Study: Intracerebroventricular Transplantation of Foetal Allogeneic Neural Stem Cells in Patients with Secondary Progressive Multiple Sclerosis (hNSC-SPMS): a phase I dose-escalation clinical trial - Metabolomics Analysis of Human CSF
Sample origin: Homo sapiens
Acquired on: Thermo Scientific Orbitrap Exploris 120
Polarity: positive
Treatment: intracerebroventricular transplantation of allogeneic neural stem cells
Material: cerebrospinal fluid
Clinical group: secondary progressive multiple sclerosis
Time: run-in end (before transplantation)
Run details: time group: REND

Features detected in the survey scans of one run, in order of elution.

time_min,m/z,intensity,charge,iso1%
2.35,320.2560,3.0e5,1,20
2.35,80.0495,2.8e5,-,-
2.35,915.1967,5.1e4,-,-
2.35,501.1078,4.9e4,-,-
2.36,209.1536,8.4e5,1,12
2.36,387.2718,3.1e5,1,19
2.36,420.8851,1.0e5,-,-
2.36,579.1056,1.0e5,1,50
2.36,382.3163,6.4e4,-,-
2.36,343.2455,5.5e5,1,14
2.36,610.1846,1.4e5,-,-
2.36,243.1355,1.3e5,-,-
2.36,338.2902,7.9e4,-,-
2.36,939.5962,7.3e4,1,63
2.36,709.0915,5.2e4,-,-
2.36,297.2061,4.8e4,-,-
2.37,249.1850,4.2e5,1,14
2.37,277.2374,3.7e5,1,13
2.37,294.2639,3.2e5,-,-
2.37,472.9022,1.1e5,-,-
2.37,211.1094,1.1e5,-,-
2.37,431.3156,7.1e4,-,-
2.37,241.1774,8.0e5,-,-
2.37,219.1955,2.1e5,-,-
2.37,608.8773,1.4e5,-,-
2.37,540.8897,1.4e5,1,11
2.37,330.1805,1.2e5,-,-
2.37,163.0978,6.9e4,-,-
2.38,235.1693,5.1e5,1,15
2.38,577.1060,7.0e4,1,46
2.38,611.1850,5.9e4,-,-
2.38,556.8601,5.7e4,-,-
2.38,407.1834,5.4e4,-,-
2.38,487.0921,4.2e5,1,33
2.38,296.2585,3.4e5,1,18
2.38,355.2844,2.5e5,-,-
2.38,381.2612,1.1e5,-,-
2.38,762.1805,5.5e4,1,56
2.38,835.1238,5.0e4,1,66
2.38,357.3000,3.9e5,1,20
2.38,204.1383,2.0e5,-,-
2.38,934.2022,1.5e5,-,-
2.38,375.3107,9.2e4,-,-
2.38,632.1538,8.9e4,-,-
2.38,339.2895,8.5e4,-,-
2.38,917.1529,7.9e4,1,78
2.38,647.3926,6.2e4,1,33
2.38,745.1543,5.9e4,1,73
2.39,637.1092,5.7e5,1,44
2.39,465.2802,3.2e5,1,20
2.39,217.1046,6.4e4,-,-
2.39,601.2552,5.6e4,-,-
2.39,533.2676,4.8e4,-,-
2.39,335.2194,7.1e4,-,-
2.39,447.1482,6.0e4,-,-
2.39,474.9401,5.3e4,-,-
2.40,167.0554,7.9e5,1,3
2.40,294.9390,6.6e5,-,-
2.40,298.0818,5.8e5,1,8
2.40,443.0313,5.2e5,1,25
2.40,498.9015,5.1e5,1,8
2.40,355.0699,4.9e5,-,-
2.40,406.1386,4.8e5,1,22
2.40,149.0449,4.7e5,-,-
2.40,135.0030,4.5e5,-,-
2.40,417.3453,4.5e5,1,27
2.40,113.0711,4.0e5,-,-
2.40,415.0874,4.0e5,1,17
2.40,369.2248,3.6e5,-,-
2.40,124.0871,3.5e5,-,-
2.40,190.0714,3.3e5,-,-
2.40,566.8889,3.0e5,1,12
2.40,433.0757,2.9e5,1,23
2.40,741.1960,2.7e5,1,50
2.40,270.9777,2.6e5,-,-
2.40,388.2823,2.3e5,-,-
2.40,547.0697,1.9e5,-,-
2.40,634.8765,1.8e5,-,-
2.40,83.0604,1.7e5,-,-
2.40,465.0133,1.6e5,1,29
2.40,87.0918,1.6e5,-,-
2.40,427.0678,1.5e5,1,18
2.40,140.0683,1.4e5,-,-
2.40,396.0701,1.2e5,-,-
2.40,469.0525,1.2e5,-,-
2.40,770.8514,1.1e5,-,-
2.40,838.8386,1.0e5,-,-
2.40,392.3136,9.4e4,1,31
2.40,459.3560,9.2e4,-,-
2.40,375.0949,7.7e4,-,-
2.40,683.0438,7.6e4,-,-
2.40,159.9692,7.2e4,-,-
2.40,80.9479,7.1e4,-,-
2.40,168.0550,7.1e4,-,-
2.40,393.1054,6.8e4,-,-
2.40,242.5325,6.5e4,-,-
2.40,600.9886,6.0e4,-,-
2.40,150.0444,5.3e4,-,-
2.40,406.9526,4.8e4,-,-
2.40,101.1075,4.7e4,-,-
2.40,702.8640,2.4e5,-,-
2.40,445.2563,1.0e5,-,-
2.40,322.2717,7.0e4,-,-
2.40,665.4456,5.6e4,-,-
2.40,701.1387,5.0e4,-,-
2.41,463.2644,4.7e5,1,26
2.41,599.2398,1.5e5,-,-
2.41,803.2023,5.5e4,-,-
2.41,735.2144,5.3e4,-,-
2.41,373.2949,4.8e5,1,22
2.41,931.2032,3.7e5,1,80
2.41,407.1017,3.6e5,-,-
2.41,390.3216,3.6e5,1,21
2.41,239.0950,3.3e5,-,-
2.41,367.2455,1.8e5,-,-
2.41,221.0844,1.7e5,-,-
2.41,361.2223,1.4e5,-,-
2.41,926.2467,1.3e5,1,72
2.41,912.1978,9.3e4,-,-
2.41,935.2013,9.2e4,-,-
2.41,667.2267,7.3e4,-,-
2.41,269.2086,4.9e4,-,-
2.42,555.0795,5.1e5,1,31
2.42,628.1952,3.0e5,1,45
2.42,509.0739,2.0e5,1,43
2.42,192.0842,1.0e5,-,-
2.42,776.2325,1.0e5,-,-
2.42,913.1980,9.9e4,1,72
2.42,368.3160,6.8e4,-,-
2.42,577.0619,6.5e4,-,-
2.42,778.2315,6.2e4,-,-
2.42,548.0588,5.7e4,-,-
2.42,67.0416,4.6e4,-,-
2.42,311.2193,1.3e5,-,-
2.42,306.2639,1.2e5,-,-
2.42,366.3003,8.7e4,-,-
2.42,610.1843,5.9e4,-,-
2.42,507.0663,5.6e4,-,-
2.42,549.0556,4.9e4,-,-
2.43,558.1348,4.9e5,-,-
2.43,631.0777,4.7e5,1,41
2.43,567.0614,3.9e5,1,42
2.43,585.0725,3.0e5,1,46
2.43,632.1538,4.0e5,-,-
2.43,583.0930,3.1e5,1,36
2.43,584.1863,1.3e5,-,-
2.43,361.2349,6.0e4,-,-
2.43,261.1309,8.4e4,-,-
2.43,225.0429,6.1e4,-,-
2.43,533.3662,6.0e4,-,-
2.44,730.2275,2.4e5,-,-
2.44,147.9837,8.2e4,-,-
2.44,158.0965,7.5e4,-,-
2.44,773.0734,6.5e4,-,-
2.44,75.1001,6.3e4,-,-
2.44,348.2897,5.9e4,-,-
2.44,845.1141,5.8e4,-,-
2.44,279.1591,4.6e5,-,-
2.44,149.0234,1.4e5,-,-
2.44,716.2287,1.4e5,-,-
2.44,489.3403,5.3e4,-,-
2.45,406.2930,2.2e5,-,-
2.45,370.0565,1.8e5,-,-
2.45,217.1047,1.3e5,-,-
2.45,740.1067,2.1e5,-,-
2.45,373.0805,1.5e5,-,-
2.45,300.0787,1.5e5,-,-
2.45,69.0447,9.8e4,-,-
2.46,401.2874,7.6e5,-,-
2.46,520.1392,5.0e5,-,-
2.46,130.1591,1.9e5,-,-
2.46,547.0588,1.8e5,-,-
2.46,372.1001,8.2e5,1,14
2.46,687.1845,7.8e5,1,42
2.46,299.0618,6.7e5,-,-
2.46,357.2612,6.1e5,1,23
2.46,298.0816,5.0e5,-,-
2.46,322.0777,3.5e5,-,-
2.46,299.0794,3.5e5,-,-
2.46,359.0285,3.5e5,-,-
2.46,691.1388,3.3e5,-,-
2.46,447.0998,2.8e5,-,-
2.46,300.0611,1.3e5,-,-
2.46,249.0585,1.2e5,-,-
2.46,317.0901,1.0e5,-,-
2.46,82.0482,9.9e4,-,-
2.47,224.0632,7.3e5,-,-
2.47,80.0369,2.2e5,-,-
2.47,225.0430,1.8e5,-,-
2.47,190.0714,1.6e5,-,-
2.47,765.1282,1.4e5,-,-
2.47,677.1224,1.4e5,-,-
2.47,599.2398,1.4e5,-,-
2.47,207.0324,1.2e5,-,-
2.47,248.0589,8.4e5,-,-
2.47,843.1438,6.1e5,1,59
2.47,315.0931,5.9e5,-,-
2.47,725.1415,4.6e5,1,57
2.47,382.0444,3.8e5,-,-
2.47,521.1361,2.5e5,-,-
2.47,655.1415,2.2e5,-,-
2.47,264.0902,1.4e5,-,-
2.47,316.0924,1.3e5,-,-
2.47,911.1326,1.3e5,-,-
2.47,717.2296,1.0e5,-,-
2.47,373.0981,7.4e5,1,19
2.47,732.1486,6.8e5,1,33
2.47,692.1447,5.6e5,1,59
2.47,281.0515,3.6e5,-,-
2.47,308.0257,3.6e5,-,-
2.47,465.1278,3.3e5,-,-
2.47,739.1064,2.5e5,-,-
2.47,176.9173,1.2e5,-,-
2.48,728.2296,8.2e5,1,59
2.49,569.2516,2.3e5,-,-
2.49,87.0918,8.5e5,-,-
2.49,716.2289,1.7e5,-,-
2.49,731.2278,8.6e4,-,-
2.50,523.1832,1.4e5,-,-
2.50,82.0526,6.6e4,-,-
2.50,114.0663,5.3e4,-,-
2.50,724.1441,6.0e5,-,-
2.50,111.0204,2.5e5,-,-
2.50,845.1132,1.4e5,-,-
2.50,170.0964,9.2e4,-,-
2.50,88.1122,8.9e4,-,-
2.50,100.1123,7.4e4,-,-
2.50,130.5334,6.2e4,-,-
2.51,283.2243,1.6e5,-,-
2.51,391.1087,8.6e4,-,-
2.51,414.0906,6.9e4,-,-
2.51,67.0416,6.5e4,-,-
2.51,443.2981,3.2e5,1,25
2.51,113.9638,8.0e4,-,-
2.52,298.2741,3.4e5,1,20
2.52,174.1277,1.3e5,1,14
2.52,348.2873,8.4e4,-,-
2.52,706.1739,6.9e4,-,-
2.52,760.8223,5.3e4,-,-
2.52,427.2204,5.0e4,-,-
2.52,399.2718,6.7e5,1,18
2.52,280.2635,3.8e5,1,16
2.52,711.1290,3.1e5,1,64
2.52,102.1279,2.7e5,-,-
2.52,795.2041,2.4e5,1,77
2.52,790.2487,1.7e5,1,69
2.52,123.9645,1.5e5,-,-
2.52,217.1047,9.3e4,-,-
2.52,501.1078,9.2e4,-,-
2.52,744.8526,9.0e4,-,-
2.52,184.9855,8.7e4,-,-
2.52,855.2067,7.3e4,-,-
2.52,474.9402,6.7e4,-,-
2.52,841.1558,6.6e4,-,-
2.52,105.9537,6.3e4,-,-
2.52,343.3318,6.2e4,-,-
2.52,145.9792,5.1e4,-,-
2.52,542.9278,4.7e4,-,-
2.52,355.2456,7.3e5,1,21
2.52,83.0605,7.0e5,-,-
2.52,80.0495,6.0e5,-,-
2.52,113.0711,5.7e5,-,-
2.52,124.0870,5.0e5,-,-
2.52,87.0918,3.8e5,-,-
2.52,101.0711,1.8e5,-,-
2.52,69.0447,1.7e5,-,-
2.52,449.0786,1.6e5,-,-
2.52,103.9555,1.5e5,-,-
2.52,112.0181,1.0e5,-,-
2.52,105.0425,8.0e4,-,-
2.52,354.8947,5.3e4,-,-
2.53,121.9663,2.2e5,-,-
2.53,560.1317,1.8e5,-,-
2.53,783.1869,1.2e5,-,-
2.53,556.8600,1.1e5,-,-
2.53,304.8944,5.2e4,-,-
2.53,633.1506,5.0e5,-,-
2.53,635.1478,1.7e5,1,45
2.53,551.3559,7.9e4,1,28
2.53,676.8648,7.9e4,-,-
2.53,930.2263,6.0e4,-,-
2.53,624.8474,5.6e4,-,-
2.53,311.2193,5.3e4,-,-
2.53,432.9182,4.9e4,-,-
2.54,352.2459,1.5e5,-,-
2.54,621.0777,1.1e5,1,45
2.54,110.5217,5.5e4,-,-
2.54,83.0605,2.9e5,-,-
2.54,593.1581,1.4e5,1,45
2.54,507.3294,1.4e5,1,26
2.54,651.1250,1.2e5,1,41
2.54,852.2303,1.1e5,1,73
2.54,861.1827,4.7e4,-,-
2.54,701.1381,4.6e4,-,-
2.55,561.1109,6.6e5,1,38
2.55,303.2530,4.6e5,1,17
2.55,623.0572,4.5e5,1,47
2.55,285.2425,3.7e5,1,18
2.55,691.0447,3.2e5,1,51
2.55,857.1859,2.9e5,1,72
2.55,628.1951,2.0e5,1,50
2.55,404.2361,1.0e5,-,-
2.55,781.0146,7.3e4,-,-
2.55,917.1530,5.6e4,1,85
2.55,220.1163,5.2e4,-,-
2.55,618.1018,3.9e5,1,52
2.55,419.2770,3.1e5,1,25
2.55,395.2769,2.6e5,-,-
2.55,463.3033,2.5e5,1,31
2.55,346.2717,2.2e5,1,24
2.55,712.1287,1.9e5,1,60
2.55,713.0265,1.4e5,1,53
2.55,783.1668,9.9e4,-,-
2.55,645.0389,9.7e4,-,-
2.55,776.2326,9.0e4,1,70
2.55,934.2034,7.7e4,1,52
2.55,912.1976,7.0e4,1,87
2.55,324.2898,6.5e4,-,-
2.55,926.2481,5.6e4,1,94
2.56,559.1315,3.8e5,-,-
2.56,781.1881,2.7e5,1,63
2.56,375.2506,2.5e5,1,29
2.56,392.3136,1.8e5,1,25
2.56,493.0428,1.1e5,-,-
2.56,554.1762,1.1e5,-,-
2.56,561.1291,1.0e5,-,-
2.56,784.1668,8.7e4,1,48
2.56,784.1871,6.2e4,-,-
2.56,373.2951,5.5e4,-,-
2.56,503.3558,5.4e4,-,-
2.56,383.2042,4.6e4,-,-
2.56,124.0871,3.9e5,-,-
2.56,539.0481,2.3e5,1,38
2.56,431.0681,2.2e5,1,32
2.56,390.2980,2.1e5,1,26
2.56,612.2001,2.1e5,1,60
2.56,363.2507,1.9e5,1,20
2.56,637.1091,1.7e5,-,-
2.56,87.0918,1.4e5,-,-
2.56,617.1555,1.3e5,1,49
2.56,471.0607,1.1e5,1,32
2.56,278.2479,1.1e5,-,-
2.56,693.1174,1.1e5,-,-
2.56,523.1828,6.7e4,-,-
2.56,334.3106,6.2e4,-,-
2.56,450.0783,5.4e4,-,-
2.56,689.1617,5.2e4,-,-
2.56,632.1536,7.0e4,-,-
2.56,313.2738,5.8e4,-,-
2.56,368.3160,5.6e4,-,-
2.57,385.2925,5.7e4,-,-
2.57,645.0937,1.6e5,-,-
2.57,443.2402,1.4e5,-,-
2.57,283.0480,1.2e5,-,-
2.58,355.0700,7.9e5,1,39
2.58,322.0778,7.3e5,-,-
2.58,168.0550,7.1e5,-,-
2.58,241.0742,6.8e5,-,-
2.58,543.0721,5.6e5,-,-
2.58,415.3034,3.7e5,-,-
2.58,150.0445,3.3e5,-,-
2.58,73.0465,3.1e5,-,-
2.58,545.0683,3.1e5,-,-
2.58,174.0400,2.6e5,-,-
2.58,341.2664,2.4e5,-,-
2.58,359.0285,2.3e5,-,-
2.58,282.0508,2.1e5,-,-
2.58,301.0587,2.1e5,-,-
2.58,517.0502,1.9e5,-,-
2.58,207.0329,1.9e5,-,-
2.58,469.0836,1.8e5,-,-
2.58,147.0643,1.7e5,-,-
2.58,121.4030,1.4e5,-,-
2.58,147.0663,1.2e5,-,-
2.58,207.0867,1.1e5,-,-
2.58,270.9778,3.5e5,-,-
2.58,177.0397,3.2e5,-,-
2.58,597.1263,3.1e5,-,-
2.58,300.0611,3.1e5,-,-
2.58,80.0370,2.5e5,-,-
2.58,191.0709,2.3e5,-,-
2.58,621.0880,2.0e5,-,-
2.58,242.0739,1.1e5,-,-
2.59,508.1889,5.6e5,1,41
2.59,713.1071,4.9e5,1,47
2.59,484.1511,4.7e5,-,-
2.59,375.0954,2.7e5,-,-
2.59,264.0902,2.6e5,-,-
2.59,182.9851,2.3e5,-,-
2.59,338.1092,2.0e5,-,-
2.59,111.0204,1.9e5,-,-
2.59,250.0559,1.2e5,-,-
2.59,692.8355,1.0e5,-,-
2.59,702.8638,5.6e5,-,-
2.59,374.3033,3.6e5,-,-
2.59,906.8260,1.6e5,-,-
2.59,261.1310,1.3e5,-,-
2.59,79.0291,9.6e4,-,-
2.60,931.2046,6.1e5,1,68
2.60,140.0683,3.0e5,-,-
